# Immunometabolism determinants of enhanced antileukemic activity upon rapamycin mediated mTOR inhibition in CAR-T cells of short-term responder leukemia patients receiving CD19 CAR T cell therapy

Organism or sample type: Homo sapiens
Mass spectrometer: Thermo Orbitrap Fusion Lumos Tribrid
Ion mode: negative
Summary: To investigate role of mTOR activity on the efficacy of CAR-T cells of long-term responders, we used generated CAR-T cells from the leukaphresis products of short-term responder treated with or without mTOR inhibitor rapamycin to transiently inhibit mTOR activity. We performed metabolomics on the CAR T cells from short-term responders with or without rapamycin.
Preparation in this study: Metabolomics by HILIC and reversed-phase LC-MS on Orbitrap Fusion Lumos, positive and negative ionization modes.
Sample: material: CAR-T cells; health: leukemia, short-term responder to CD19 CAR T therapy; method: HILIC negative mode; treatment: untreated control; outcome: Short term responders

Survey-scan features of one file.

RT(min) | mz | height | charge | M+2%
1.11 | 104.3304 | 3.9e5 | - | -
1.11 | 335.2957 | 3.6e5 | - | -
1.11 | 323.1501 | 3.1e5 | - | -
1.11 | 227.1289 | 3.0e5 | - | -
1.11 | 104.3327 | 2.5e5 | - | -
1.11 | 165.0193 | 2.3e5 | - | -
1.11 | 138.0322 | 2.0e5 | - | -
1.11 | 625.4245 | 1.8e5 | - | -
1.11 | 287.1426 | 1.8e5 | - | -
1.11 | 159.0663 | 1.7e5 | - | -
1.11 | 295.1373 | 1.4e5 | - | -
1.11 | 323.2958 | 1.4e5 | - | -
1.11 | 112.9993 | 1.3e5 | - | -
1.11 | 723.6518 | 1.1e5 | - | -
1.11 | 137.0244 | 1.1e5 | - | -
1.11 | 459.3327 | 1.1e5 | - | -
1.11 | 104.5814 | 1.0e5 | - | -
1.11 | 229.1081 | 9.6e4 | - | -
1.11 | 355.1767 | 9.6e4 | - | -
1.11 | 122.9758 | 8.7e4 | - | -
1.11 | 112.0041 | 8.0e4 | - | -
1.11 | 139.0150 | 7.7e4 | - | -
1.12 | 305.2156 | 5.5e5 | - | -
1.12 | 639.5574 | 5.2e5 | 1 | -
1.12 | 195.1391 | 4.3e5 | - | -
1.12 | 103.0037 | 3.8e5 | - | -
1.12 | 428.3380 | 3.1e5 | - | -
1.12 | 70.8160 | 2.8e5 | - | -
1.12 | 70.8173 | 2.2e5 | - | -
1.12 | 289.1655 | 2.1e5 | - | -
1.12 | 145.0507 | 2.1e5 | - | -
1.12 | 112.0153 | 2.0e5 | - | -
1.12 | 236.0963 | 1.8e5 | - | -
1.12 | 353.3063 | 1.7e5 | - | -
1.12 | 157.0507 | 1.6e5 | - | -
1.12 | 201.1132 | 1.4e5 | - | -
1.12 | 375.2751 | 1.3e5 | - | -
1.12 | 275.1501 | 1.3e5 | - | -
1.12 | 104.0100 | 1.3e5 | - | -
1.12 | 173.0456 | 1.2e5 | - | -
1.12 | 131.0350 | 1.2e5 | - | -
1.12 | 507.0301 | 1.2e5 | - | -
1.12 | 185.0455 | 1.0e5 | - | -
1.12 | 104.5834 | 9.6e4 | - | -
1.12 | 159.1027 | 9.3e4 | - | -
1.12 | 71.9985 | 9.0e4 | - | -
1.13 | 585.5105 | 5.4e5 | - | -
1.13 | 267.2329 | 4.7e5 | - | -
1.13 | 187.0976 | 4.1e5 | - | -
1.13 | 385.0459 | 4.1e5 | - | -
1.13 | 157.1235 | 3.7e5 | - | -
1.13 | 271.1187 | 3.5e5 | - | -
1.13 | 498.2292 | 3.3e5 | 1 | -
1.13 | 227.9732 | 2.4e5 | - | -
1.13 | 287.0034 | 2.1e5 | - | -
1.13 | 397.3318 | 2.0e5 | - | -
1.13 | 167.1077 | 1.6e5 | - | -
1.13 | 171.0663 | 1.6e5 | - | -
1.13 | 191.1078 | 1.4e5 | - | -
1.13 | 180.0336 | 1.3e5 | - | -
1.13 | 185.1546 | 1.3e5 | - | -
1.13 | 203.9731 | 1.3e5 | - | -
1.13 | 411.3482 | 1.2e5 | - | -
1.13 | 173.0820 | 1.2e5 | - | -
1.13 | 113.0608 | 1.1e5 | - | -
1.13 | 381.3378 | 1.0e5 | - | -
1.13 | 120.0383 | 1.0e5 | - | -
1.13 | 561.4871 | 1.0e5 | - | -
1.13 | 88.0151 | 7.8e4 | - | -
1.14 | 311.2592 | 5.6e5 | 1 | -
1.14 | 669.4382 | 4.3e5 | - | -
1.14 | 414.2867 | 3.2e5 | - | -
1.14 | 325.2749 | 3.2e5 | - | -
1.14 | 341.2698 | 3.0e5 | - | -
1.14 | 339.2905 | 3.0e5 | - | -
1.14 | 361.2597 | 2.8e5 | - | -
1.14 | 369.3011 | 2.5e5 | - | -
1.14 | 223.1339 | 2.2e5 | - | -
1.14 | 355.1948 | 2.1e5 | - | -
1.14 | 213.1859 | 2.1e5 | - | -
1.14 | 155.0714 | 2.1e5 | - | -
1.14 | 363.2526 | 1.8e5 | - | -
1.14 | 228.9808 | 1.8e5 | - | -
1.14 | 371.2801 | 1.4e5 | - | -
1.14 | 252.0992 | 1.3e5 | - | -
1.14 | 367.2854 | 1.2e5 | - | -
1.14 | 248.0801 | 1.2e5 | - | -
1.14 | 215.1288 | 1.2e5 | - | -
1.14 | 245.1030 | 1.1e5 | - | -
1.15 | 407.2571 | 4.0e5 | - | -
1.15 | 527.3952 | 3.7e5 | - | -
1.15 | 295.2278 | 3.5e5 | - | -
1.15 | 83.0139 | 3.2e5 | - | -
1.15 | 226.0616 | 3.1e5 | - | -
1.15 | 205.1597 | 2.9e5 | - | -
1.15 | 341.1792 | 2.7e5 | - | -
1.15 | 171.1391 | 2.3e5 | - | -
1.15 | 199.1703 | 2.0e5 | - | -
1.15 | 242.9946 | 2.0e5 | - | -
1.15 | 257.1394 | 1.9e5 | - | -
1.15 | 353.2694 | 1.7e5 | - | -
1.15 | 152.0353 | 1.6e5 | - | -
1.15 | 215.0924 | 1.6e5 | - | -
1.15 | 169.0870 | 1.6e5 | - | -
1.15 | 132.9919 | 1.5e5 | - | -
1.15 | 197.1547 | 1.4e5 | - | -
1.15 | 355.2855 | 1.3e5 | - | -
1.15 | 309.2437 | 1.2e5 | - | -
1.15 | 173.9575 | 1.1e5 | - | -
1.15 | 513.3797 | 9.9e4 | - | -
1.15 | 235.0645 | 9.2e4 | - | -
1.15 | 226.1085 | 8.1e4 | - | -
1.15 | 186.1136 | 7.2e4 | - | -
1.16 | 652.3177 | 5.2e5 | - | -
1.16 | 403.2701 | 3.1e5 | - | -
1.16 | 227.0588 | 2.6e5 | - | -
1.16 | 313.2749 | 2.5e5 | - | -
1.16 | 456.2027 | 2.4e5 | 1 | -
1.16 | 499.3640 | 2.2e5 | - | -
1.16 | 154.9474 | 2.2e5 | - | -
1.16 | 339.2542 | 1.8e5 | - | -
1.16 | 327.2906 | 1.8e5 | - | -
1.16 | 254.9609 | 1.8e5 | - | -
1.16 | 232.9791 | 1.8e5 | - | -
1.16 | 232.9248 | 1.7e5 | - | -
1.16 | 385.2595 | 1.7e5 | - | -
1.16 | 237.0915 | 1.5e5 | - | -
1.16 | 150.0092 | 1.5e5 | - | -
1.16 | 341.3060 | 1.2e5 | - | -
1.16 | 279.1604 | 1.1e5 | - | -
1.16 | 167.0714 | 1.0e5 | - | -
1.16 | 226.1450 | 9.4e4 | - | -
1.16 | 135.9710 | 9.3e4 | - | -
1.16 | 172.1061 | 7.1e4 | - | -
1.17 | 243.0097 | 5.1e5 | - | -
1.17 | 257.1758 | 4.7e5 | - | -
1.17 | 263.9497 | 2.5e5 | - | -
1.17 | 174.9341 | 2.1e5 | - | -
1.17 | 327.1636 | 1.7e5 | - | -
1.17 | 267.1966 | 1.6e5 | - | -
1.17 | 449.3116 | 1.5e5 | - | -
1.17 | 325.2385 | 1.4e5 | - | -
1.17 | 253.1808 | 1.1e5 | - | -
1.17 | 240.9695 | 1.0e5 | - | -
1.17 | 197.0819 | 8.0e4 | - | -
1.18 | 201.9575 | 5.6e5 | - | -
1.18 | 199.1340 | 5.5e5 | - | -
1.18 | 283.1915 | 5.0e5 | - | -
1.18 | 249.1498 | 4.7e5 | - | -
1.18 | 285.2436 | 4.3e5 | - | -
1.18 | 114.9493 | 3.3e5 | - | -
1.18 | 249.1860 | 2.9e5 | - | -
1.18 | 288.0133 | 2.6e5 | - | -
1.18 | 241.1446 | 2.5e5 | - | -
1.18 | 193.1598 | 2.4e5 | - | -
1.18 | 255.1602 | 1.9e5 | - | -
1.18 | 433.0118 | 1.8e5 | - | -
1.18 | 144.0455 | 1.7e5 | - | -
1.18 | 297.2071 | 1.7e5 | - | -
1.18 | 416.3020 | 1.6e5 | - | -
1.18 | 335.2226 | 1.6e5 | - | -
1.18 | 487.1971 | 1.4e5 | - | -
1.18 | 151.0401 | 1.3e5 | - | -
1.18 | 100.9259 | 1.3e5 | - | -
1.18 | 143.1078 | 1.1e5 | - | -
1.18 | 197.0043 | 1.1e5 | - | -
1.18 | 341.2333 | 7.8e4 | - | -
1.18 | 357.2645 | 6.7e4 | - | -
1.19 | 135.0452 | 5.2e5 | - | -
1.19 | 489.2129 | 5.1e5 | 1 | -
1.19 | 241.0390 | 4.9e5 | - | -
1.19 | 235.1214 | 3.6e5 | - | -
1.19 | 257.2122 | 3.4e5 | - | -
1.19 | 185.1183 | 3.0e5 | - | -
1.19 | 193.0870 | 2.5e5 | - | -
1.19 | 291.1602 | 1.7e5 | - | -
1.19 | 247.1703 | 1.7e5 | - | -
1.19 | 329.2335 | 1.6e5 | - | -
1.19 | 295.1550 | 1.5e5 | - | -
1.19 | 192.1155 | 1.5e5 | - | -
1.19 | 327.2541 | 1.4e5 | - | -
1.19 | 288.0095 | 1.3e5 | - | -
1.19 | 251.1652 | 1.3e5 | - | -
1.19 | 325.2021 | 1.2e5 | - | -
1.19 | 265.1809 | 1.2e5 | - | -
1.19 | 307.1555 | 1.1e5 | - | -
1.19 | 206.1550 | 9.6e4 | - | -
1.19 | 267.1601 | 9.1e4 | - | -
1.19 | 343.2126 | 7.6e4 | - | -
1.19 | 357.2284 | 7.2e4 | - | -
1.20 | 149.0608 | 5.7e5 | - | -
1.20 | 277.1445 | 5.4e5 | 1 | -
1.20 | 773.5341 | 5.3e5 | - | -
1.20 | 352.2131 | 5.3e5 | - | -
1.20 | 253.1446 | 4.5e5 | - | -
1.20 | 313.2385 | 4.2e5 | - | -
1.20 | 209.1547 | 4.0e5 | - | -
1.20 | 285.2072 | 3.4e5 | - | -
1.20 | 243.1965 | 3.3e5 | - | -
1.20 | 532.4220 | 2.7e5 | 1 | -
1.20 | 269.1311 | 2.6e5 | - | -
1.20 | 315.2541 | 2.4e5 | - | -
1.20 | 243.1601 | 2.4e5 | - | -
1.20 | 431.0515 | 2.4e5 | - | -
1.20 | 229.1809 | 2.3e5 | - | -
1.20 | 215.1651 | 1.9e5 | - | -
1.20 | 229.1445 | 1.7e5 | - | -
1.20 | 463.3278 | 1.7e5 | - | -
1.20 | 228.1605 | 1.7e5 | - | -
1.20 | 292.1918 | 1.6e5 | - | -
1.20 | 405.2858 | 1.5e5 | - | -
1.20 | 325.1662 | 1.5e5 | - | -
1.20 | 281.1758 | 1.5e5 | - | -
1.20 | 185.0819 | 1.5e5 | - | -
1.20 | 327.2178 | 1.4e5 | - | -
1.20 | 199.0976 | 1.3e5 | - | -
1.20 | 255.1238 | 1.2e5 | - | -
1.20 | 287.2229 | 1.2e5 | - | -
1.20 | 269.1395 | 1.1e5 | - | -
1.20 | 243.1236 | 1.1e5 | - | -
1.20 | 305.1606 | 1.1e5 | - | -
1.20 | 227.0045 | 1.1e5 | - | -
1.20 | 301.0057 | 1.0e5 | - | -
1.20 | 177.0921 | 1.0e5 | - | -
1.20 | 187.1340 | 1.0e5 | - | -
1.20 | 745.5037 | 9.8e4 | - | -
1.20 | 226.0072 | 9.7e4 | - | -
1.20 | 297.1708 | 9.5e4 | - | -
1.20 | 283.1552 | 9.4e4 | - | -
1.20 | 506.1718 | 9.1e4 | - | -
1.20 | 301.2020 | 9.1e4 | - | -
1.20 | 346.2600 | 8.7e4 | - | -
1.20 | 341.1606 | 8.5e4 | - | -
1.20 | 270.2074 | 8.4e4 | - | -
1.20 | 321.2199 | 8.1e4 | - | -
1.20 | 462.1355 | 8.1e4 | - | -
1.20 | 447.2967 | 8.0e4 | - | -
1.20 | 285.1346 | 7.4e4 | - | -
1.21 | 411.2391 | 3.7e5 | 1 | -
1.21 | 291.9887 | 2.5e5 | - | -
1.21 | 504.3909 | 2.0e5 | - | -
1.21 | 273.1345 | 1.1e5 | - | -
1.21 | 131.0714 | 7.9e4 | - | -
1.21 | 331.1763 | 7.4e4 | - | -
1.21 | 762.5413 | 6.8e4 | - | -
1.21 | 236.9713 | 6.7e4 | - | -
1.21 | 760.5288 | 6.5e4 | - | -
1.22 | 764.5229 | 4.8e5 | 1 | -
1.22 | 772.5286 | 3.1e5 | - | -
1.22 | 778.5704 | 2.4e5 | 1 | -
1.22 | 195.0448 | 2.4e5 | - | -
1.22 | 788.5252 | 1.8e5 | 1 | -
1.22 | 698.5138 | 1.3e5 | - | -
1.22 | 758.5789 | 1.2e5 | - | -
1.22 | 120.0568 | 6.0e4 | - | -
1.22 | 289.1294 | 5.4e4 | - | -
1.22 | 796.5844 | 5.4e4 | - | -
1.23 | 738.5087 | 2.8e5 | 1 | -
1.23 | 726.5437 | 2.5e5 | - | -
1.23 | 740.5235 | 2.4e5 | 1 | -
1.23 | 770.5697 | 2.2e5 | 1 | -
1.23 | 728.5602 | 2.1e5 | 1 | 26
1.23 | 762.5083 | 1.4e5 | - | -
1.23 | 776.5829 | 1.4e5 | - | -
1.23 | 672.4982 | 1.0e5 | - | -
1.23 | 720.4970 | 1.0e5 | 1 | -
1.23 | 736.5276 | 9.8e4 | - | -
1.23 | 243.9680 | 5.2e4 | - | -
1.24 | 764.5470 | 4.0e5 | 1 | -
1.24 | 714.5084 | 2.0e5 | 1 | -
1.24 | 688.4932 | 1.4e5 | 1 | -
1.24 | 690.5073 | 6.3e4 | - | -
1.24 | 730.5393 | 6.1e4 | - | -
1.25 | 142.9442 | 2.0e5 | - | -
1.25 | 348.9745 | 1.3e5 | - | -
1.25 | 124.1219 | 6.3e4 | - | -
1.25 | 248.0400 | 4.3e4 | - | -
1.26 | 93.0095 | 5.3e5 | - | -
1.26 | 154.0986 | 3.3e5 | 1 | -
1.26 | 287.9793 | 3.1e5 | - | -
1.26 | 287.9697 | 7.4e4 | - | -
1.26 | 301.9736 | 6.5e4 | - | -
1.26 | 194.1298 | 5.6e4 | - | -
1.26 | 242.9602 | 5.6e4 | - | -
1.27 | 273.9785 | 1.3e5 | - | -
1.27 | 288.9884 | 1.3e5 | - | -
1.27 | 125.9000 | 9.7e4 | - | -
1.28 | 271.9630 | 1.7e5 | - | -
1.28 | 257.9836 | 5.0e4 | - | -
1.28 | 259.9993 | 1.8e5 | - | -
1.28 | 432.9536 | 9.8e4 | - | -
1.28 | 369.9973 | 7.5e4 | - | -
1.28 | 117.9191 | 6.3e4 | - | -
1.28 | 339.9716 | 4.3e4 | - | -
1.29 | 131.9443 | 4.8e5 | 1 | -
1.29 | 123.9021 | 2.9e5 | - | -
1.29 | 128.9498 | 2.0e5 | - | -
1.29 | 102.9320 | 1.4e5 | - | -
1.29 | 217.0030 | 1.1e5 | - | -
1.29 | 149.9447 | 7.6e4 | - | -
1.29 | 103.9568 | 6.6e4 | - | -
1.29 | 212.9109 | 4.5e4 | - | -
1.30 | 98.9392 | 2.5e5 | - | -
1.30 | 116.9209 | 2.4e5 | - | -
1.30 | 113.9263 | 1.1e5 | - | -
1.30 | 225.7960 | 5.3e4 | - | -
1.31 | 239.0327 | 5.6e5 | 1 | -
1.31 | 763.5961 | 4.3e5 | 1 | 11
1.31 | 448.1380 | 6.6e4 | - | -
1.31 | 789.6133 | 6.2e4 | - | -
1.31 | 246.9842 | 5.7e4 | - | -
1.31 | 689.5607 | 4.6e4 | - | -
1.32 | 197.0932 | 4.3e4 | - | -
1.33 | 687.5456 | 1.3e5 | 1 | -
1.33 | 120.0166 | 7.0e4 | - | -
1.33 | 759.5673 | 6.3e4 | - | -
1.33 | 737.5376 | 5.7e4 | - | -
1.33 | 116.9304 | 4.9e4 | - | -
1.34 | 147.9466 | 1.4e5 | - | -
1.34 | 305.9867 | 5.8e4 | - | -
1.34 | 114.9205 | 4.8e4 | - | -
1.34 | 144.0667 | 4.5e4 | - | -
1.34 | 214.9881 | 4.2e4 | - | -
1.35 | 263.9399 | 3.8e5 | 1 | -
1.35 | 263.9498 | 3.1e5 | - | -
1.35 | 243.1796 | 1.1e5 | - | -
1.35 | 88.0151 | 5.7e4 | - | -
1.35 | 317.1969 | 5.1e4 | - | -
1.36 | 248.0800 | 1.9e5 | 2 | -
1.36 | 251.0959 | 1.6e5 | - | -
1.36 | 265.9469 | 1.2e5 | - | -
1.36 | 323.9612 | 7.7e4 | - | -
1.36 | 154.9474 | 6.5e4 | - | -
1.37 | 172.9579 | 2.5e5 | - | -
1.37 | 196.9944 | 1.9e5 | - | -
1.37 | 169.0174 | 1.7e5 | - | -
1.37 | 112.9893 | 7.7e4 | - | -
1.37 | 108.9963 | 7.0e4 | - | -
1.37 | 221.0308 | 6.0e4 | - | -
1.37 | 323.1689 | 4.4e4 | - | -
1.38 | 82.9542 | 5.6e5 | - | -
1.38 | 84.9512 | 2.1e5 | - | -
1.38 | 393.2779 | 2.0e5 | 1 | 29
1.38 | 242.0130 | 1.5e5 | - | -
1.38 | 236.0962 | 1.1e5 | - | -
1.38 | 112.9807 | 8.7e4 | - | -
1.38 | 173.0042 | 7.0e4 | - | -
1.38 | 112.0042 | 6.0e4 | - | -
1.38 | 242.1035 | 4.8e4 | - | -
1.39 | 288.9886 | 1.5e5 | - | -
1.39 | 114.9363 | 1.5e5 | - | -
1.39 | 116.9337 | 9.3e4 | - | -
1.39 | 405.2679 | 7.4e4 | - | -
1.39 | 227.0385 | 5.6e4 | - | -
1.39 | 269.1217 | 5.1e4 | - | -
1.39 | 130.9313 | 5.1e4 | - | -
1.39 | 339.1639 | 4.9e4 | - | -
1.39 | 279.2329 | 4.9e4 | - | -
1.39 | 325.1481 | 4.8e4 | - | -
1.40 | 277.1812 | 4.3e5 | 1 | -
1.40 | 180.9568 | 1.7e5 | - | -
1.40 | 112.9819 | 1.4e5 | - | -
1.40 | 241.1810 | 1.2e5 | - | -
1.40 | 255.0875 | 1.0e5 | - | -
1.40 | 114.9206 | 5.1e4 | - | -
1.41 | 226.1449 | 7.5e4 | - | -
1.41 | 128.0354 | 5.9e4 | - | -
1.41 | 109.0408 | 5.1e4 | - | -
1.41 | 166.0146 | 4.7e4 | - | -
1.42 | 208.9843 | 4.4e4 | - | -
1.43 | 121.0295 | 4.7e5 | - | -
1.43 | 227.1653 | 1.6e5 | - | -
1.43 | 160.9369 | 1.5e5 | - | -
1.43 | 213.0227 | 1.2e5 | - | -
1.43 | 257.1759 | 1.1e5 | - | -
1.43 | 312.2991 | 4.5e4 | - | -
1.44 | 146.9660 | 3.6e5 | - | -
1.44 | 371.0602 | 7.1e4 | - | -
1.45 | 291.1998 | 8.6e4 | - | -
1.45 | 119.9470 | 6.9e4 | - | -
1.45 | 452.4112 | 6.3e4 | - | -
1.45 | 201.9060 | 5.4e4 | - | -
1.45 | 249.1165 | 5.3e4 | - | -
1.45 | 285.2436 | 5.0e4 | - | -
1.46 | 99.0201 | 1.2e5 | - | -
1.46 | 221.0820 | 1.1e5 | - | -
1.46 | 171.0122 | 9.5e4 | - | -
1.46 | 249.1497 | 8.4e4 | - | -
1.46 | 288.0292 | 4.5e4 | - | -
1.46 | 249.0798 | 4.2e4 | - | -
1.47 | 341.1792 | 1.2e5 | - | -
1.47 | 116.9236 | 6.9e4 | - | -
1.48 | 271.2279 | 3.8e5 | 1 | -
1.48 | 184.9920 | 7.4e4 | - | -
1.48 | 116.9725 | 5.5e4 | - | -
1.48 | 130.9573 | 4.8e4 | - | -
1.48 | 295.2276 | 4.5e4 | - | -
1.49 | 112.9892 | 1.4e5 | - | -
1.49 | 116.9331 | 1.2e5 | - | -
1.49 | 305.2157 | 7.5e4 | - | -
